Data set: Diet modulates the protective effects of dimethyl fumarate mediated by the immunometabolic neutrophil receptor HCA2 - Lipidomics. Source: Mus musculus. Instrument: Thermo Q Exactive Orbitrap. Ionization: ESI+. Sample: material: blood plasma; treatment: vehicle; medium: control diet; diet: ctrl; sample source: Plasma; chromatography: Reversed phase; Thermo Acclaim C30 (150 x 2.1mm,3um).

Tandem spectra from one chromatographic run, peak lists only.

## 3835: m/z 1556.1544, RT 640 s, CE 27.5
146.982; 1.000
184.074; 0.607
198.089; 0.176
467.251; 0.071
577.525; 0.316
578.526; 0.166
599.503; 0.963
600.505; 0.403
601.512; 0.062
603.535; 0.106
604.548; 0.067
625.520; 0.364
626.522; 0.156
647.616; 0.065
723.496; 0.477
724.495; 0.264
749.515; 0.231
782.570; 0.484
783.567; 0.284
808.583; 0.118
809.605; 0.070
936.542; 0.061

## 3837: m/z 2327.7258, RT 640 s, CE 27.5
180.898; 0.092
184.074; 0.468
191.975; 0.103
198.090; 0.113
221.030; 0.101
263.418; 0.109
358.210; 0.110
478.335; 0.139
535.928; 0.135
577.522; 0.367
599.504; 1.000
600.507; 0.219
625.520; 0.194
649.509; 0.167
723.497; 0.684
724.498; 0.202
782.567; 0.805
783.574; 0.438

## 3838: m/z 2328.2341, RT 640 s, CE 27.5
184.074; 0.464
198.089; 0.234
467.256; 0.099
506.743; 0.105
506.811; 0.123
577.523; 0.285
578.526; 0.109
599.503; 0.971
600.507; 0.242
603.540; 0.150
625.521; 0.167
688.884; 0.112
718.196; 0.085
723.498; 0.646
724.501; 0.180
749.518; 0.133
782.570; 1.000
783.570; 0.301
784.577; 0.095
808.586; 0.295
865.711; 0.086
1692.737; 0.098

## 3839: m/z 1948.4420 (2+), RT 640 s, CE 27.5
577.520; 0.110
599.503; 0.607
600.507; 0.190
625.516; 0.119
626.522; 0.078
673.521; 0.075
723.495; 0.534
724.504; 0.161
725.503; 0.087
749.516; 0.115
760.589; 0.105
773.509; 0.071
782.570; 1.000
783.572; 0.309
808.587; 0.134
832.582; 0.074
983.568; 0.062
1063.671; 0.065
1682.837; 0.065
2649.795; 0.070
2733.384; 0.069
3219.989; 0.080

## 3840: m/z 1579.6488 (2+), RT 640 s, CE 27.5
282.868; 0.074
286.068; 0.073
433.799; 0.078
459.494; 0.087
529.400; 0.110
577.522; 0.242
578.529; 0.130
599.503; 0.737
600.502; 0.221
673.520; 0.480
723.498; 0.805
724.500; 0.150
778.306; 0.102
782.569; 1.000
783.578; 0.386
797.513; 0.193
856.588; 0.292
1180.180; 0.105
1466.765; 0.134

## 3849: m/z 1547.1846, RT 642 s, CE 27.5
125.000; 0.025
184.074; 1.000
185.077; 0.054
198.090; 0.022

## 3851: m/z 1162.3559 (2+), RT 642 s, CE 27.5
198.090; 0.034
265.254; 0.023
441.241; 0.020
467.254; 0.053
577.521; 0.337
578.525; 0.093
599.503; 1.000
600.505; 0.258
723.495; 0.707
724.497; 0.193
782.569; 0.946
783.572; 0.347

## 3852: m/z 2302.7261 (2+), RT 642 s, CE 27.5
577.520; 0.122
578.529; 0.026
599.503; 0.472
600.506; 0.091
723.495; 0.510
724.498; 0.104
774.606; 0.036
782.569; 1.000
783.572; 0.247
1542.153; 0.100
1543.160; 0.057

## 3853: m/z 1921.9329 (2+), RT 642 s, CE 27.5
577.521; 0.138
578.527; 0.038
599.503; 0.538
600.507; 0.134
723.496; 0.508
724.498; 0.148
774.607; 0.036
782.569; 1.000
783.572; 0.309
784.578; 0.040
1542.138; 0.060
1543.149; 0.039

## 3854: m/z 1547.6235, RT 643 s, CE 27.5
125.000; 0.030
184.074; 1.000
185.077; 0.067

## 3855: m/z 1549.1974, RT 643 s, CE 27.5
125.000; 0.026
184.074; 1.000
185.077; 0.163
186.079; 0.053

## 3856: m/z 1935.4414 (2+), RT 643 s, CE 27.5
577.521; 0.159
578.528; 0.031
599.503; 0.544
600.505; 0.091
603.538; 0.046
625.517; 0.139
723.496; 0.570
724.500; 0.108
749.514; 0.138
782.422; 0.032
782.570; 1.000
782.719; 0.022
783.576; 0.247
784.583; 0.023
808.586; 0.212
809.592; 0.072
1542.146; 0.064
1543.135; 0.030
1568.159; 0.031
1603.017; 0.023
1699.947; 0.023
2370.282; 0.025

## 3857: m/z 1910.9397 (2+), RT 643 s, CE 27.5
277.607; 0.054
299.839; 0.047
408.820; 0.049
450.047; 0.057
484.179; 0.054
507.183; 0.062
577.520; 0.128
578.524; 0.084
599.502; 0.482
600.507; 0.193
723.496; 0.643
724.502; 0.210
760.587; 0.430
761.595; 0.174
782.569; 1.000
782.702; 0.071
783.573; 0.452
803.188; 0.070
1542.147; 0.116
2818.947; 0.074

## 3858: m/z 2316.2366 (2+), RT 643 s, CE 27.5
467.262; 0.037
577.520; 0.125
599.502; 0.480
600.504; 0.147
625.519; 0.094
723.496; 0.546
724.503; 0.136
749.516; 0.092
760.585; 0.035
774.608; 0.057
775.596; 0.035
782.570; 1.000
783.572; 0.353
808.583; 0.177
809.589; 0.093
1542.133; 0.062
1543.150; 0.057
1568.166; 0.054
1569.141; 0.042
2162.088; 0.028
2708.778; 0.033
2978.042; 0.038

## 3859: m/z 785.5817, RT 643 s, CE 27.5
86.097; 0.072
91.950; 0.034
146.982; 0.098
184.074; 1.000
185.078; 0.142
186.078; 0.028
602.515; 0.029

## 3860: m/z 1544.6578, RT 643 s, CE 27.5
125.000; 0.029
146.982; 0.744
147.985; 0.031
184.074; 1.000
185.077; 0.028
198.089; 0.098
467.254; 0.038
504.348; 0.049
577.521; 0.182
578.523; 0.202
579.525; 0.094
599.503; 0.539
600.506; 0.607
601.510; 0.240
625.523; 0.022
723.495; 0.273
724.499; 0.341
725.503; 0.168
760.582; 0.028
782.569; 0.288
783.572; 0.370
784.573; 0.193

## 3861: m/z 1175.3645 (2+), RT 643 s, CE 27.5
184.074; 0.038
303.703; 0.033
318.770; 0.035
467.257; 0.071
526.329; 0.036
577.521; 0.365
578.517; 0.067
599.503; 0.979
600.506; 0.264
603.544; 0.142
625.519; 0.613
626.521; 0.178
723.495; 0.665
724.498; 0.218
749.510; 0.339
750.523; 0.141
770.515; 0.037
782.571; 1.000
783.574; 0.317
808.584; 0.385
809.585; 0.158
999.033; 0.048

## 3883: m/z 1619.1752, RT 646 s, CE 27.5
124.999; 0.032
146.982; 0.201
184.074; 1.000
198.090; 0.056
341.307; 0.026
599.505; 0.033
600.511; 0.024
603.539; 0.031
625.518; 0.074
626.523; 0.047
627.540; 0.028
649.519; 0.273
650.522; 0.205
651.527; 0.046
749.509; 0.047
750.520; 0.029
773.512; 0.098
774.513; 0.070
808.581; 0.044
810.600; 0.049
832.586; 0.056
833.587; 0.075

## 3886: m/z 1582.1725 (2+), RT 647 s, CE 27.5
266.505; 0.151
349.829; 0.142
599.506; 0.606
600.509; 0.299
604.334; 0.149
649.516; 0.767
650.526; 0.430
677.491; 0.159
723.497; 0.435
724.506; 0.267
760.596; 0.221
761.602; 0.171
773.511; 0.443
774.525; 0.344
782.569; 1.000
783.573; 0.287
810.616; 0.229
811.594; 0.223
832.590; 0.605
833.592; 0.323
1987.114; 0.199
2611.775; 0.183

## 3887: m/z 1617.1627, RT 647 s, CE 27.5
116.252; 0.039
129.479; 0.036
146.982; 0.317
167.212; 0.041
168.448; 0.033
171.998; 0.035
184.074; 0.343
184.287; 0.050
193.163; 0.040
198.089; 0.073
235.265; 0.047
279.989; 0.047
341.308; 0.078
421.397; 0.052
599.504; 0.206
649.518; 1.000
650.522; 0.073
723.498; 0.093
773.511; 0.336
782.569; 0.112
832.586; 0.299
1046.008; 0.076

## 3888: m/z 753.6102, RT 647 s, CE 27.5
86.097; 0.036
91.950; 0.031
184.074; 1.000

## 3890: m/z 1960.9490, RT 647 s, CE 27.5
146.982; 0.279
155.205; 0.151
172.123; 0.179
184.074; 1.000
251.564; 0.234
280.948; 0.194
649.520; 0.556
749.525; 0.267

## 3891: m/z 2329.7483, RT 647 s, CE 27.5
168.607; 0.155
173.045; 0.140
184.074; 1.000
189.787; 0.126
212.712; 0.147
214.761; 0.182
221.754; 0.137
425.539; 0.183
445.947; 0.181
885.943; 0.237
1198.995; 0.284
2082.189; 0.245

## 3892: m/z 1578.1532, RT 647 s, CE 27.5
125.000; 0.029
133.440; 0.023
155.055; 0.026
158.084; 0.033
166.394; 0.031
166.742; 0.028
184.074; 1.000
192.365; 0.037
473.164; 0.049
595.882; 0.045
954.042; 0.052

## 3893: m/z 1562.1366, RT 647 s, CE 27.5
126.395; 0.036
162.480; 0.049
184.074; 1.000
184.409; 0.048
192.638; 0.049
217.493; 0.048
270.847; 0.056
321.279; 0.052
964.695; 0.071
1029.278; 0.074
1312.893; 0.074
1337.517; 0.078

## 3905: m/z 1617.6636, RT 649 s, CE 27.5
115.743; 0.031
146.982; 0.364
164.099; 0.032
165.696; 0.034
184.074; 0.291
198.089; 0.081
262.270; 0.036
265.306; 0.043
312.791; 0.051
341.306; 0.060
391.476; 0.046
488.830; 0.045
599.503; 0.144
627.533; 0.057
649.518; 1.000
649.622; 0.073
650.523; 0.191
723.494; 0.131
773.511; 0.405
774.525; 0.128
832.583; 0.283
833.594; 0.081

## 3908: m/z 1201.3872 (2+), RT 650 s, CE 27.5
184.073; 1.000
318.117; 0.210
342.347; 0.220
536.813; 0.237
605.911; 0.240
649.523; 0.481

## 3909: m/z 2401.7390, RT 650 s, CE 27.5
184.074; 1.000
249.569; 0.130
274.576; 0.125
398.603; 0.141
535.098; 0.170
536.721; 0.161
649.519; 0.933
723.503; 0.210
773.517; 0.360
774.525; 0.166
782.577; 0.260
832.583; 0.277

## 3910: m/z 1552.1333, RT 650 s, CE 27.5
122.998; 0.030
138.282; 0.031
155.035; 0.034
184.074; 1.000
193.221; 0.040
259.690; 0.049
321.043; 0.045
401.098; 0.048
550.009; 0.057
567.289; 0.062
615.273; 0.056
813.521; 0.067
1027.960; 0.068
1354.947; 0.066

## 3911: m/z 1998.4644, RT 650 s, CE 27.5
146.982; 0.433
184.074; 0.850
245.581; 0.076
256.927; 0.070
331.844; 0.083
363.300; 0.091
430.698; 0.093
577.534; 0.113
599.503; 0.319
649.520; 1.000
650.526; 0.365
723.497; 0.265
724.516; 0.119
773.503; 0.428
774.516; 0.166
782.569; 0.247
783.583; 0.138
789.922; 0.107
832.589; 0.300
833.591; 0.138
1886.272; 0.124

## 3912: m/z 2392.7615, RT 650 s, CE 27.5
165.341; 0.038
184.074; 1.000
195.068; 0.037
198.089; 0.038
265.988; 0.037
299.735; 0.037
319.431; 0.045
386.490; 0.052
476.161; 0.050
496.147; 0.044
577.512; 0.051
649.516; 0.321
650.525; 0.094
726.823; 0.052
773.512; 0.114
774.517; 0.089
782.577; 0.103
832.577; 0.222
833.593; 0.117
921.181; 0.054
1066.373; 0.061
2131.614; 0.070

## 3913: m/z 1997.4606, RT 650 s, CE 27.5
146.982; 0.306
184.074; 0.969
251.253; 0.175
319.835; 0.167
358.510; 0.205
599.504; 0.314
633.304; 0.207
649.518; 1.000
671.175; 0.228
723.499; 0.299
773.517; 0.637

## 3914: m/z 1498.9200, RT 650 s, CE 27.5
109.928; 0.160
126.055; 0.381
138.056; 0.223
186.077; 0.461
204.087; 1.000
215.039; 0.184
215.067; 0.169
264.270; 0.526
476.942; 0.162
1030.408; 0.210
1178.525; 0.193
1414.881; 0.202
1469.077; 0.204

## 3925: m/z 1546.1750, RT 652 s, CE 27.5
125.000; 0.033
184.074; 1.000
760.587; 0.026
798.806; 0.022
1406.408; 0.024

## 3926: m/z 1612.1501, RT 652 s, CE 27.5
124.999; 0.041
184.074; 1.000
769.841; 0.020
1135.654; 0.026
1140.226; 0.026
1588.662; 0.027

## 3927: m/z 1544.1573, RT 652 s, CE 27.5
154.334; 0.021
163.393; 0.022
180.058; 0.023
184.074; 1.000
298.762; 0.030
311.280; 0.027
314.273; 0.032
364.049; 0.029
477.915; 0.028
706.512; 0.034
734.587; 0.038
1306.522; 0.037

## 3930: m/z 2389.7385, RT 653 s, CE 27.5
168.483; 0.170
174.764; 0.213
184.074; 1.000
198.587; 0.218
251.327; 0.223
330.694; 0.261
361.325; 0.228
460.968; 0.313
602.644; 0.291
692.213; 0.323
832.591; 0.454
2285.981; 0.451

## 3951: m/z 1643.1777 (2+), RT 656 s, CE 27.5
341.305; 0.036
489.239; 0.031
627.535; 0.074
628.540; 0.037
649.519; 1.000
650.522; 0.532
651.526; 0.029
773.511; 0.553
774.514; 0.292
832.585; 0.619
833.588; 0.394
834.589; 0.022

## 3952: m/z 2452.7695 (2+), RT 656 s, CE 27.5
341.305; 0.023
627.536; 0.065
649.519; 0.843
650.522; 0.200
773.511; 0.584
774.515; 0.144
824.623; 0.051
832.585; 1.000
833.588; 0.272
834.591; 0.021
1642.180; 0.090
1643.167; 0.048

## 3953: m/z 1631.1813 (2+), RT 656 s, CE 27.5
341.305; 0.024
506.364; 0.052
526.331; 0.141
625.522; 0.036
626.517; 0.029
627.539; 0.092
628.541; 0.029
649.518; 1.000
650.521; 0.331
651.526; 0.058
750.521; 0.033
773.511; 0.588
774.513; 0.168
808.589; 0.039
810.605; 0.283
811.607; 0.056
824.622; 0.028
832.583; 0.750
833.588; 0.216
834.596; 0.046
1084.270; 0.023
1620.201; 0.026

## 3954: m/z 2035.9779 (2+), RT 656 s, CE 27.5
625.517; 0.056
627.535; 0.078
628.544; 0.036
649.518; 1.000
650.522; 0.385
651.523; 0.061
749.513; 0.038
750.520; 0.035
773.511; 0.691
774.515; 0.292
775.512; 0.050
808.586; 0.114
809.586; 0.052
810.602; 0.268
811.608; 0.057
824.620; 0.042
832.585; 0.981
833.589; 0.433
834.595; 0.072
1620.220; 0.051
1642.172; 0.058
1643.199; 0.050

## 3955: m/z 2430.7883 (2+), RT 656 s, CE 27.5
625.523; 0.087
626.519; 0.062
649.519; 0.706
650.521; 0.544
651.521; 0.172
652.536; 0.069
773.510; 0.604
774.514; 0.360
775.513; 0.078
782.568; 0.119
783.577; 0.064
808.595; 0.107
810.603; 1.000
811.607; 0.312
824.625; 0.085
832.583; 0.837
833.587; 0.660
834.595; 0.286
1620.211; 0.222
1621.191; 0.122
1644.164; 0.066
4042.385; 0.067

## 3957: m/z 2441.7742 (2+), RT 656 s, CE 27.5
625.517; 0.081
626.527; 0.033
627.541; 0.058
649.518; 0.853
650.523; 0.300
651.526; 0.054
749.518; 0.073
750.515; 0.038
773.512; 0.556
774.515; 0.223
775.519; 0.040
808.585; 0.092
809.582; 0.063
810.607; 0.117
811.610; 0.031
824.626; 0.061
832.585; 1.000
833.590; 0.409
834.598; 0.075
1618.167; 0.038
1642.182; 0.087
1643.192; 0.072

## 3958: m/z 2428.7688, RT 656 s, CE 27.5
184.074; 0.157
198.090; 0.097
341.307; 0.051
577.520; 0.044
599.503; 0.109
625.521; 0.036
627.542; 0.074
628.548; 0.026
649.519; 1.000
650.521; 0.361
651.526; 0.068
723.496; 0.056
724.501; 0.025
773.512; 0.436
774.516; 0.183
775.519; 0.038
782.573; 0.096
783.571; 0.029
808.584; 0.024
832.584; 0.407
833.587; 0.169
834.591; 0.039

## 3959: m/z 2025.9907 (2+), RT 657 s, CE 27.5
625.522; 0.043
627.530; 0.030
649.518; 0.287
650.520; 0.205
749.514; 0.030
773.512; 0.163
774.512; 0.132
775.522; 0.040
782.571; 0.028
808.592; 0.071
809.593; 0.028
810.604; 1.000
811.606; 0.320
812.610; 0.048
824.622; 0.052
825.619; 0.041
832.585; 0.293
833.589; 0.190
834.591; 0.096
835.608; 0.035
1620.203; 0.138
1621.207; 0.104

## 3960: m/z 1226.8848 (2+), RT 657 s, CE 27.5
184.074; 1.000
506.364; 0.052
526.334; 0.044
626.525; 0.056
627.537; 0.068
649.520; 0.591
650.521; 0.303
651.529; 0.069
749.516; 0.044
773.513; 0.283
774.518; 0.154
775.523; 0.044
808.587; 0.050
809.592; 0.076
810.607; 0.123
811.608; 0.032
832.586; 0.317
833.592; 0.127
955.476; 0.031
1229.678; 0.036
1495.419; 0.039
1701.904; 0.041

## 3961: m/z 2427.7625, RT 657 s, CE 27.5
184.074; 0.297
198.089; 0.103
341.306; 0.076
489.239; 0.030
599.504; 0.081
619.189; 0.031
627.539; 0.091
649.519; 1.000
650.523; 0.275
651.522; 0.054
716.883; 0.033
723.500; 0.063
773.512; 0.501
774.511; 0.107
775.863; 0.033
782.569; 0.106
832.586; 0.538
833.589; 0.143
998.025; 0.032
1137.817; 0.036
1337.216; 0.041
2311.487; 0.040

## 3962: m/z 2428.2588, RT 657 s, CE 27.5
184.074; 0.151
198.089; 0.100
341.304; 0.040
489.241; 0.028
577.520; 0.039
599.501; 0.108
600.507; 0.038
627.539; 0.068
628.537; 0.028
649.519; 1.000
650.522; 0.320
651.527; 0.044
723.496; 0.075
773.512; 0.458
774.511; 0.138
775.524; 0.025
782.570; 0.058
783.568; 0.025
832.585; 0.463
833.588; 0.170
834.593; 0.048
2021.309; 0.030

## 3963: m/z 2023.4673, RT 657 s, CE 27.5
146.982; 0.286
184.074; 0.096
198.089; 0.111
341.307; 0.057
489.240; 0.036
577.521; 0.041
599.503; 0.138
600.508; 0.062
627.536; 0.084
649.519; 1.000
650.522; 0.407
651.529; 0.050
723.494; 0.076
724.496; 0.038
773.512; 0.403
774.511; 0.184
782.571; 0.086
783.581; 0.036
832.585; 0.364
832.734; 0.030
833.590; 0.171
834.595; 0.038

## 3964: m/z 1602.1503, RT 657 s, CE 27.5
125.000; 0.028
146.981; 0.022
184.074; 1.000
185.077; 0.034
234.055; 0.023
346.762; 0.021
471.080; 0.025
581.894; 0.024
650.514; 0.036
1450.448; 0.033

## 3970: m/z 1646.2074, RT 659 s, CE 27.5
125.000; 0.030
146.982; 0.028
184.074; 1.000
198.090; 0.020
649.520; 0.037
650.522; 0.047
651.524; 0.037

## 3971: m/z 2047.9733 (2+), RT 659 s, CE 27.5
341.306; 0.033
489.240; 0.030
627.537; 0.078
649.519; 1.000
650.522; 0.283
651.524; 0.023
773.511; 0.621
774.515; 0.187
824.618; 0.033
832.585; 0.888
833.589; 0.239
834.594; 0.033
1642.186; 0.041
1643.182; 0.028

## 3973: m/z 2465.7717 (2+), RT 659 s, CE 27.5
341.308; 0.051
506.893; 0.069
601.244; 0.058
623.357; 0.056
624.512; 0.054
627.540; 0.065
649.518; 0.922
650.520; 0.323
651.526; 0.065
675.537; 0.112
773.513; 0.532
774.520; 0.236
832.586; 1.000
833.585; 0.371
834.587; 0.063
858.604; 0.146

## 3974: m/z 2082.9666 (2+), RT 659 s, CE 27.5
341.306; 0.050
489.238; 0.031
627.533; 0.074
628.540; 0.032
649.519; 1.000
650.522; 0.489
651.525; 0.114
773.511; 0.622
774.514; 0.311
775.516; 0.079
824.624; 0.042
832.585; 0.947
833.588; 0.555
834.591; 0.129
860.322; 0.021
1642.182; 0.045
1643.185; 0.069
1644.189; 0.043
1850.973; 0.025
3205.783; 0.030
3780.818; 0.029

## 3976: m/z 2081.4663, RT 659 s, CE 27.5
146.982; 0.130
170.149; 0.022
170.729; 0.022
182.227; 0.021
184.074; 0.048
198.089; 0.078
231.055; 0.022
341.306; 0.045
627.537; 0.087
649.519; 1.000
650.524; 0.212
773.513; 0.399
774.517; 0.086
832.584; 0.479
833.592; 0.088
1162.552; 0.036
1273.374; 0.037

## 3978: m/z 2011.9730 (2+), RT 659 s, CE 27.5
289.416; 0.049
316.724; 0.053
373.278; 0.069
471.505; 0.057
599.501; 0.123
649.519; 0.854
650.521; 0.347
723.502; 0.151
773.512; 0.484
774.509; 0.116
775.525; 0.080
782.577; 0.225
783.573; 0.107
808.583; 0.109
810.607; 0.187
811.610; 0.083
832.587; 1.000
833.586; 0.394
834.601; 0.126
900.764; 0.064
2066.906; 0.099

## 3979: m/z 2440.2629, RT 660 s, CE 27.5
184.074; 0.354
190.583; 0.048
198.090; 0.090
294.377; 0.059
341.308; 0.070
350.786; 0.062
426.024; 0.069
548.170; 0.073
625.525; 0.090
649.519; 1.000
650.524; 0.266
773.513; 0.392
774.517; 0.181
832.588; 0.655
833.593; 0.121
1682.611; 0.098

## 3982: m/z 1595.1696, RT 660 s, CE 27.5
125.000; 0.039
128.883; 0.021
146.982; 0.126
147.049; 0.022
147.364; 0.027
184.074; 1.000
208.474; 0.031
280.822; 0.035
293.005; 0.038
382.905; 0.037
420.290; 0.039
436.642; 0.043
600.515; 0.050
649.520; 0.089
650.525; 0.119
669.533; 0.042
741.042; 0.046
833.602; 0.055
1049.955; 0.057

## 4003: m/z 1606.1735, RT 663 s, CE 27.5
126.489; 0.037
146.982; 0.746
152.137; 0.037
153.708; 0.035
184.074; 0.487
198.090; 0.120
199.731; 0.054
251.898; 0.059
343.976; 0.059
603.538; 0.276
625.519; 1.000
626.528; 0.137
627.538; 0.072
649.517; 0.586
650.522; 0.079
749.510; 0.530
773.509; 0.264
796.000; 0.080
808.583; 0.533
809.598; 0.091
832.589; 0.167
1215.794; 0.076

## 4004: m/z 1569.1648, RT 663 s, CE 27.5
124.052; 0.027
125.000; 0.028
137.224; 0.025
146.982; 0.166
163.820; 0.025
184.074; 1.000
185.077; 0.058
198.090; 0.050
213.979; 0.032
331.657; 0.034
387.374; 0.042
396.984; 0.034
440.275; 0.036
510.739; 0.041
599.505; 0.099
625.518; 0.087
626.528; 0.068
723.502; 0.057
749.505; 0.049
783.580; 0.051
808.588; 0.097
882.949; 0.044

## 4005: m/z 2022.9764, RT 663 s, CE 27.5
146.982; 0.495
184.074; 0.210
198.089; 0.179
215.190; 0.049
220.846; 0.054
237.630; 0.063
243.781; 0.050
465.246; 0.083
603.536; 0.206
604.538; 0.110
625.519; 1.000
626.519; 0.369
627.532; 0.118
649.521; 0.524
749.516; 0.492
750.517; 0.195
773.511; 0.224
791.568; 0.092
808.582; 0.633
809.586; 0.288
810.596; 0.098
832.586; 0.203

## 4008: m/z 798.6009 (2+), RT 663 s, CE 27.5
184.074; 1.000
185.078; 0.046

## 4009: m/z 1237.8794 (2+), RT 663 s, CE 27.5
185.422; 0.336
246.727; 0.348
262.936; 0.398
276.485; 0.370
277.474; 0.338
298.186; 0.393
309.280; 0.427
480.856; 0.501
576.103; 0.521
649.520; 1.000
749.516; 0.611
798.398; 0.558
